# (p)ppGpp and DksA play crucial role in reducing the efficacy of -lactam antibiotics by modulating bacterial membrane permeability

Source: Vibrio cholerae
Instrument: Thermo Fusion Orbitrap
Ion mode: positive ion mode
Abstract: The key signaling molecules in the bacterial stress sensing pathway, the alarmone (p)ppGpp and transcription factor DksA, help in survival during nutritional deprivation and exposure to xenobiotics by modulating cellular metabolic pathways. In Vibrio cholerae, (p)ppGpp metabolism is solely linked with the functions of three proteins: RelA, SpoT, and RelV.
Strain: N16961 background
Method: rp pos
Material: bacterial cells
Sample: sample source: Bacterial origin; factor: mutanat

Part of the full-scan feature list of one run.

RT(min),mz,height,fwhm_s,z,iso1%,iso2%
8.58,130.9630,1.8e4,112,-,-,-
8.58,471.1262,1.8e4,7,-,-,-
8.58,279.1202,1.4e4,12,-,-,-
8.58,141.0910,1.3e4,14,-,-,-
8.58,449.1442,1.3e4,9,-,-,-
8.58,405.2461,1.2e4,11,-,-,-
8.58,159.9692,9.5e3,89,-,-,-
8.58,131.9614,9.4e3,121,-,-,-
8.58,355.2820,6.2e3,43,-,-,-
8.58,178.9638,6.1e3,35,-,-,-
8.58,177.9928,5.4e3,14,-,-,-
8.58,335.1103,5.2e3,25,-,-,-
8.61,165.0887,1.7e4,7,-,-,-
8.61,251.1253,1.6e4,16,-,-,-
8.61,140.0319,1.5e4,25,-,-,-
8.61,175.0753,1.4e4,11,-,-,-
8.61,183.1015,1.1e4,51,-,-,-
8.61,120.9806,1.1e4,14,-,-,-
8.61,191.9720,1.1e4,119,-,-,-
8.61,88.9911,9.5e3,149,-,-,-
8.61,253.2164,8.2e3,35,-,-,-
8.61,235.1307,7.4e3,23,-,-,-
8.61,263.1253,7.2e3,11,-,-,-
8.61,82.9450,7.1e3,98,-,-,-
8.61,235.0953,7.0e3,37,-,-,-
8.61,359.2106,7.0e3,200,-,-,-
8.61,265.1044,6.5e3,12,-,-,-
8.61,81.0172,5.4e3,144,-,-,-
8.61,197.1900,5.2e3,35,-,-,-
8.64,125.9863,1.4e4,115,-,-,-
8.64,275.0890,9.4e3,34,-,-,-
8.64,117.1023,5.1e3,74,-,-,-
8.67,101.0962,3.4e4,48,-,-,-
8.67,139.0754,3.1e4,112,-,-,-
8.67,195.1380,2.8e4,12,-,-,-
8.67,173.9848,1.0e4,81,-,-,-
8.67,122.9295,7.0e3,87,-,-,-
8.67,192.0084,6.9e3,62,-,-,-
8.67,143.9591,6.8e3,58,-,-,-
8.67,221.1165,6.6e3,37,-,-,-
8.67,155.0703,4.5e3,11,-,-,-
8.70,236.1857,3.4e4,9,-,-,-
8.70,219.0474,1.6e4,7,-,-,-
8.70,217.1199,1.5e4,14,-,-,-
8.70,403.1940,1.4e4,9,-,-,-
8.70,94.0653,1.1e4,92,-,-,-
8.70,123.0805,1.0e4,76,-,-,-
8.70,171.1015,7.6e3,21,-,-,-
8.70,133.9591,7.2e3,80,-,-,-
8.70,144.9809,6.6e3,98,-,-,-
8.70,376.2595,6.5e3,25,-,-,-
8.70,163.9876,6.2e3,50,-,-,-
8.70,375.1831,6.0e3,28,-,-,-
8.73,309.2272,1.4e4,9,-,-,-
8.73,251.1643,1.4e4,11,-,-,-
8.73,331.2092,1.2e4,7,-,-,-
8.73,175.9853,9.7e3,82,-,-,-
8.73,282.2792,7.3e3,55,-,-,-
8.73,225.1484,6.8e3,12,-,-,-
8.73,103.0067,4.3e3,18,-,-,-
8.73,229.1421,4.1e3,19,-,-,-
8.76,203.1066,2.9e4,9,-,-,-
8.76,231.1592,1.4e4,9,-,-,-
8.76,120.9808,9.8e3,9,-,-,-
8.76,109.0649,9.0e3,53,-,-,-
8.76,319.1415,6.3e3,14,-,-,-
8.79,252.1806,2.6e4,7,-,-,-
8.79,117.9894,7.5e3,209,-,-,-
8.79,134.0380,7.1e3,121,-,-,-
8.82,239.1280,1.9e4,12,-,-,-
8.82,291.1202,1.8e4,11,-,-,-
8.82,151.0754,1.7e4,11,-,-,-
8.82,141.0909,1.4e4,12,-,-,-
8.82,103.9782,1.2e4,135,-,-,-
8.82,923.9621,8.7e3,16,-,-,-
8.82,223.1693,7.8e3,112,-,-,-
8.82,335.1102,7.5e3,7,-,-,-
8.82,255.1955,4.6e3,12,-,-,-
8.82,153.0071,4.2e3,14,-,-,-
8.85,157.1223,3.3e4,523,-,-,-
8.85,179.1067,2.7e4,9,-,-,-
8.85,205.1202,1.3e4,11,-,-,-
8.85,197.1149,1.1e4,59,-,-,-
8.85,315.1340,1.1e4,14,-,-,-
8.85,286.1649,1.1e4,7,-,-,-
8.85,225.1483,6.7e3,9,-,-,-
8.85,175.1117,5.9e3,23,-,-,-
8.88,155.1067,3.4e4,39,-,-,-
8.88,183.0992,2.8e4,7,-,-,-
8.88,215.1279,2.7e4,5,-,-,-
8.88,197.1172,2.6e4,9,-,-,-
8.88,214.0897,2.2e4,7,-,-,-
8.88,292.2847,2.0e4,459,-,-,-
8.88,181.1223,1.4e4,48,-,-,-
8.88,247.2268,7.5e3,278,-,-,-
8.88,137.0296,5.9e3,188,-,-,-
8.88,479.1434,5.0e3,23,-,-,-
8.88,250.9031,4.8e3,16,-,-,-
8.88,203.1795,4.8e3,12,-,-,-
8.88,203.1431,4.7e3,16,-,-,-
8.88,86.0602,4.2e3,9,-,-,-
8.91,294.1701,2.0e4,11,-,-,-
8.91,80.9480,2.0e4,167,-,-,-
8.91,154.9557,1.3e4,74,-,-,-
8.91,228.2322,1.3e4,151,-,-,-
8.91,263.1253,9.4e3,32,-,-,-
8.91,137.0962,9.3e3,89,-,-,-
8.91,185.0803,8.6e3,25,-,-,-
8.91,302.1445,8.1e3,108,-,-,-
8.91,171.1016,8.0e3,21,-,-,-
8.91,321.1310,6.7e3,20,-,-,-
8.91,154.9647,6.7e3,43,-,-,-
8.91,229.1432,6.3e3,16,-,-,-
8.91,138.0550,6.0e3,21,-,-,-
8.94,136.9896,2.4e4,92,-,-,-
8.94,87.0442,2.1e4,9,-,-,-
8.94,141.0909,9.6e3,9,-,-,-
8.94,177.0071,7.9e3,103,-,-,-
8.94,142.9494,7.5e3,142,-,-,-
8.94,306.2428,6.4e3,34,-,-,-
8.94,318.1445,6.0e3,53,-,-,-
8.94,317.3164,5.7e3,7,-,-,-
8.94,251.2006,5.3e3,18,-,-,-
8.94,128.1071,4.7e3,12,-,-,-
8.97,207.0992,3.1e4,7,-,-,-
8.97,214.1802,2.9e4,9,-,-,-
8.97,455.1313,2.8e4,7,-,-,-
8.97,183.1369,2.1e4,16,-,-,-
8.97,217.1199,1.8e4,9,-,-,-
8.97,144.1384,1.7e4,103,-,-,-
8.97,185.1173,1.5e4,9,-,-,-
8.97,162.9737,9.4e3,83,-,-,-
8.97,257.0785,9.2e3,14,-,-,-
8.97,172.9787,7.1e3,62,-,-,-
8.97,287.1255,5.6e3,16,-,-,-
9.00,107.9669,3.0e4,227,-,-,-
9.00,419.1702,2.7e4,5,-,-,-
9.00,187.1329,1.4e4,39,-,-,-
9.00,275.1253,1.4e4,18,-,-,-
9.00,277.1047,1.3e4,7,-,-,-
9.00,311.2557,7.1e3,39,-,-,-
9.00,136.1050,6.7e3,303,-,-,-
9.00,148.0791,6.3e3,14,-,-,-
9.00,205.1217,6.1e3,28,-,-,-
9.00,385.1834,5.6e3,11,-,-,-
9.02,203.1066,2.2e4,9,-,-,-
9.02,120.9809,1.3e4,34,-,-,-
9.02,189.0887,1.2e4,20,-,-,-
9.02,333.3000,1.2e4,443,-,-,-
9.02,186.2216,1.1e4,12,-,-,-
9.02,243.0992,9.3e3,34,-,-,-
9.02,307.1517,8.7e3,21,-,-,-
9.02,365.1056,7.3e3,43,-,-,-
9.02,241.0835,5.1e3,9,-,-,-
9.05,184.0581,3.0e4,103,-,-,-
9.05,307.1157,1.3e4,11,-,-,-
9.05,223.0964,1.2e4,12,-,-,-
9.05,120.0198,9.7e3,184,-,-,-
9.05,235.1303,8.8e3,28,-,-,-
9.05,225.0886,8.0e3,12,-,-,-
9.05,302.1720,8.0e3,161,-,-,-
9.05,212.0530,6.5e3,34,-,-,-
9.05,332.2795,4.4e3,9,-,-,-
9.08,239.1251,2.7e4,11,-,-,-
9.08,169.1223,2.6e4,85,-,-,-
9.08,229.1200,1.5e4,9,-,-,-
9.08,221.1172,9.5e3,34,-,-,-
9.08,237.1824,8.8e3,128,-,-,-
9.08,563.1618,7.9e3,48,-,-,-
9.08,199.1327,7.6e3,73,-,-,-
9.08,81.0171,7.4e3,39,-,-,-
9.08,173.0786,6.6e3,167,-,-,-
9.08,309.1673,5.0e3,11,-,-,-
9.11,179.1043,3.3e4,7,-,-,-
9.11,367.2691,1.5e4,9,-,-,-
9.11,163.1118,1.2e4,18,-,-,-
9.11,341.2664,8.6e3,94,-,-,-
9.11,394.3470,7.3e3,243,-,-,-
9.11,159.0652,5.2e3,20,-,-,-
9.14,163.0795,2.2e4,43,-,-,-
9.14,256.2353,6.4e3,30,-,-,-
9.14,259.1305,5.7e3,9,-,-,-
9.17,401.1597,3.0e4,11,-,-,-
9.17,115.1118,2.6e4,16,-,-,-
9.17,279.1202,2.2e4,28,-,-,-
9.17,293.1359,2.1e4,18,-,-,-
9.17,181.0495,2.0e4,14,-,-,-
9.17,305.1359,1.7e4,14,-,-,-
9.17,285.1911,1.6e4,197,-,-,-
9.17,452.2774,1.2e4,11,-,-,-
9.17,207.1356,1.1e4,39,-,-,-
9.17,265.1409,9.8e3,44,-,-,-
9.17,237.1489,9.1e3,20,-,-,-
9.17,288.1806,8.6e3,9,-,-,-
9.20,191.1642,3.1e4,7,-,-,-
9.20,150.1125,3.0e4,39,-,-,-
9.20,193.1223,2.1e4,28,-,-,-
9.20,315.1340,2.1e4,7,-,-,-
9.20,235.1331,1.1e4,18,-,-,-
9.20,215.1045,1.1e4,16,-,-,-
9.20,691.5104,7.7e3,11,-,-,-
9.20,216.1288,7.6e3,67,-,-,-
9.20,105.0398,7.3e3,98,-,-,-
9.20,134.0380,7.0e3,11,-,-,-
9.20,229.1798,6.9e3,23,-,-,-
9.20,315.1567,5.9e3,23,-,-,-
9.23,195.1016,3.1e4,11,-,-,-
9.23,243.1955,2.8e4,7,-,-,-
9.23,209.1148,2.8e4,11,-,-,-
9.23,206.1023,1.5e4,66,-,-,-
9.23,165.0908,8.3e3,14,-,-,-
9.23,161.0961,8.1e3,12,-,-,-
9.23,313.1986,7.8e3,87,-,-,-
9.23,524.3711,6.1e3,20,-,-,-
9.26,197.1536,3.4e4,20,-,-,-
9.26,299.1241,1.2e4,9,-,-,-
9.26,243.1356,9.8e3,16,-,-,-
9.26,413.2663,8.5e3,30,-,-,-
9.26,313.2737,7.0e3,32,-,-,-
9.26,133.9617,5.5e3,12,-,-,-
9.29,242.1751,3.4e4,7,-,-,-
9.29,121.1013,1.5e4,18,-,-,-
9.29,185.0961,1.3e4,12,-,-,-
9.29,231.0991,1.1e4,37,-,-,-
9.29,241.1799,7.9e3,41,-,-,-
9.32,217.1199,3.2e4,7,-,-,-
9.32,261.1460,2.8e4,11,-,-,-
9.32,245.1148,2.8e4,7,-,-,-
9.32,183.1380,1.4e4,51,-,-,-
9.32,457.3502,7.8e3,21,-,-,-
9.32,70.9806,7.0e3,128,-,-,-
9.32,739.4496,5.7e3,12,-,-,-
9.35,177.1274,2.2e4,14,-,-,-
9.35,205.1224,1.7e4,14,-,-,-
9.35,237.1458,1.4e4,30,-,-,-
9.35,174.1278,1.1e4,53,-,-,-
9.35,207.1374,1.1e4,55,-,-,-
9.35,710.4734,1.1e4,16,-,-,-
9.35,263.1642,9.2e3,18,-,-,-
9.35,305.2687,8.8e3,275,-,-,-
9.35,185.0808,8.5e3,21,-,-,-
9.35,282.2792,6.2e3,12,-,-,-
9.35,501.3764,6.0e3,16,-,-,-
9.38,225.1486,3.3e4,16,-,-,-
9.38,263.0563,3.2e4,5,-,-,-
9.38,69.0700,1.5e4,286,-,-,-
9.38,121.0165,8.5e3,117,-,-,-
9.44,382.2098,2.8e4,7,-,-,-
9.44,291.1942,2.6e4,5,-,-,-
9.44,214.2530,2.5e4,7,-,-,-
9.44,437.3119,1.9e4,7,-,-,-
9.44,313.1765,1.6e4,7,-,-,-
9.47,560.3673,1.9e4,7,-,-,-
9.50,393.1890,1.9e4,11,-,-,-
9.50,504.3063,1.6e4,18,-,-,-
9.50,339.1778,1.5e4,7,-,-,-
9.53,235.1331,2.4e4,7,-,-,-
9.53,341.3162,2.3e4,5,-,-,-
9.53,257.1148,2.1e4,14,-,-,-
9.53,225.1486,1.9e4,11,-,-,-
9.53,165.1274,1.5e4,14,-,-,-
9.56,321.1308,2.3e4,5,-,-,-
9.56,219.1381,1.4e4,14,-,-,-
9.56,194.1176,1.3e4,71,-,-,-
9.56,167.1431,1.3e4,78,-,-,-
9.58,451.1645,2.2e4,11,-,-,-
9.58,227.2006,1.7e4,71,-,-,-
9.58,277.1409,1.5e4,23,-,-,-
9.58,206.1023,1.3e4,119,-,-,-
9.58,273.2425,1.2e4,80,-,-,-
9.58,147.1200,1.2e4,39,-,-,-
9.58,386.3089,7.3e3,9,-,-,-
9.61,250.1186,2.8e4,7,-,-,-
9.61,293.1357,1.5e4,11,-,-,-
9.61,249.1488,1.3e4,16,-,-,-
9.61,501.3762,1.3e4,12,-,-,-
9.61,540.4468,1.2e4,11,-,-,-
9.61,233.1525,1.2e4,27,-,-,-
9.61,584.4735,9.7e3,11,-,-,-
9.61,227.1639,9.7e3,71,-,-,-
9.64,201.1274,3.2e4,9,-,-,-
9.64,141.0911,1.4e4,46,-,-,-
9.64,205.1951,1.1e4,52,-,-,-
9.64,545.4027,1.1e4,9,-,-,-
9.64,259.1304,1.0e4,7,-,-,-
9.67,325.2713,2.3e4,16,-,-,-
9.67,283.1888,1.8e4,11,-,-,-
9.67,457.3500,1.4e4,12,-,-,-
9.67,175.9852,1.1e4,28,-,-,-
9.67,120.9809,9.8e3,28,-,-,-
9.67,407.3134,7.3e3,14,-,-,-
9.70,478.3679,2.4e4,21,1,37,-
9.70,413.2664,2.3e4,80,-,-,-
9.70,303.2894,1.5e4,14,-,-,-
9.70,221.1172,1.3e4,12,-,-,-
9.70,197.0177,9.1e3,16,-,-,-
9.70,704.4862,9.1e3,21,-,-,-
9.70,229.1799,8.7e3,23,-,-,-
9.73,157.0835,3.1e4,71,-,-,-
9.73,379.2818,2.0e4,14,-,-,-
9.73,189.1274,1.6e4,34,-,-,-
9.73,207.1380,1.3e4,14,-,-,-
9.73,162.9737,9.6e3,41,-,-,-
9.73,341.2663,8.3e3,52,-,-,-
9.73,123.0554,7.4e3,16,-,-,-
9.76,237.1460,3.4e4,9,-,-,-
9.76,217.1798,2.7e4,11,-,-,-
9.76,244.2271,2.7e4,7,-,-,-
9.76,255.1355,2.0e4,11,-,-,-
9.76,368.3160,1.8e4,7,-,-,-
9.76,253.1800,1.6e4,11,-,-,-
9.76,121.0165,8.2e3,21,-,-,-
9.79,555.2566,2.6e4,11,-,-,-
9.79,763.4490,2.5e4,43,-,-,-
9.79,515.2639,1.6e4,12,-,-,-
9.79,531.2589,1.3e4,18,-,-,-
9.79,784.4972,1.2e4,27,-,-,-
9.79,140.0318,9.0e3,27,-,-,-
9.82,761.4898,2.8e4,43,-,-,-
9.82,553.2410,2.4e4,18,-,-,-
9.82,187.1117,1.4e4,21,-,-,-
9.82,243.1956,1.0e4,12,-,-,-
9.85,773.4052,1.1e4,36,-,-,-
9.85,289.1802,7.4e3,7,-,-,-
9.85,113.0598,7.2e3,20,-,-,-
9.88,253.1409,2.5e4,16,-,-,-
9.88,165.0910,1.7e4,9,-,-,-
9.88,845.4641,1.5e4,34,-,-,-
9.88,790.4462,9.9e3,25,-,-,-
9.88,225.1832,9.4e3,14,-,-,-
9.88,737.4343,8.6e3,23,-,-,-
9.91,255.0588,3.1e4,50,-,-,-
9.91,367.2091,2.6e4,11,-,-,-
9.91,710.4964,2.3e4,53,-,-,-
9.91,337.0748,2.1e4,11,-,-,-
9.91,806.4183,1.8e4,37,-,-,-
9.91,816.4470,1.7e4,39,-,-,-
9.91,823.4827,1.6e4,43,-,-,-
9.91,329.1726,1.1e4,18,-,-,-
9.91,754.4787,1.0e4,16,-,-,-
9.91,154.9557,9.4e3,30,-,-,-
9.91,449.4578,9.1e3,16,-,-,-
9.94,693.4702,3.2e4,55,1,41,-
9.94,739.4502,2.6e4,34,-,-,-
9.94,233.0768,1.2e4,14,-,-,-
9.94,800.4749,1.2e4,36,-,-,-
9.94,94.0653,1.0e4,50,-,-,-
9.94,828.4002,9.9e3,18,-,-,-
9.94,793.4968,9.0e3,12,-,-,-
9.94,353.1725,7.6e3,9,-,-,-
9.97,209.1536,2.9e4,11,-,-,-
9.97,289.1410,2.5e4,11,-,-,-
9.97,679.5105,1.7e4,36,-,-,-
9.97,735.4960,1.7e4,25,2,80,-
9.97,335.2193,1.4e4,21,-,-,-
9.97,295.2272,7.8e3,11,-,-,-
10.00,320.3161,3.2e4,11,-,-,-
10.00,247.1696,1.9e4,14,-,-,-
10.00,765.4665,1.5e4,52,-,-,-
10.00,595.9199,1.4e4,12,-,-,-
10.00,617.9330,1.3e4,11,-,-,-
10.00,791.4811,1.1e4,39,-,-,-
10.00,712.4884,9.2e3,16,-,-,-
10.00,743.9833,8.1e3,11,-,-,-
10.03,291.1957,3.3e4,14,-,-,-
10.03,221.1173,2.9e4,11,-,-,-
10.03,370.2512,2.7e4,41,-,-,-
10.03,213.1849,2.5e4,32,-,-,-
10.03,611.4730,2.3e4,7,-,-,-
10.03,695.4624,2.2e4,62,-,-,-
10.03,688.5365,2.0e4,9,-,-,-
10.03,307.1906,1.2e4,39,-,-,-
10.03,467.2771,9.2e3,11,-,-,-
10.06,696.4893,3.2e4,46,-,-,-
10.06,454.2930,2.9e4,9,-,-,-
10.06,674.4845,2.0e4,52,-,-,-
10.06,251.1615,1.8e4,11,-,-,-
10.06,365.1055,9.5e3,41,-,-,-
10.09,275.2008,3.0e4,18,-,-,-
10.09,424.2459,2.6e4,9,-,-,-
10.09,573.9068,1.9e4,12,2,73,-
10.09,272.2584,1.4e4,9,-,-,-
10.09,757.4316,1.3e4,50,-,-,-
10.09,321.2061,1.2e4,36,-,-,-
10.09,576.3844,1.1e4,14,-,-,-
10.09,737.0050,1.1e4,20,-,-,-
10.09,201.1274,1.1e4,7,-,-,-
10.09,740.4536,1.0e4,30,-,-,-
10.09,571.4292,8.5e3,9,-,-,-
10.12,678.5070,3.4e4,39,-,-,-
10.12,237.1851,3.3e4,5,-,-,-
10.12,656.4262,1.3e4,28,-,-,-
10.15,259.1904,2.9e4,18,-,-,-
10.15,269.2115,1.8e4,27,-,-,-
10.15,298.3469,1.6e4,11,-,-,-
10.15,312.1967,1.5e4,30,-,-,-
10.15,259.2057,1.1e4,11,-,-,-
10.15,343.1882,9.7e3,27,-,-,-
10.15,223.2056,8.3e3,21,-,-,-
10.18,265.1772,2.7e4,16,-,-,-
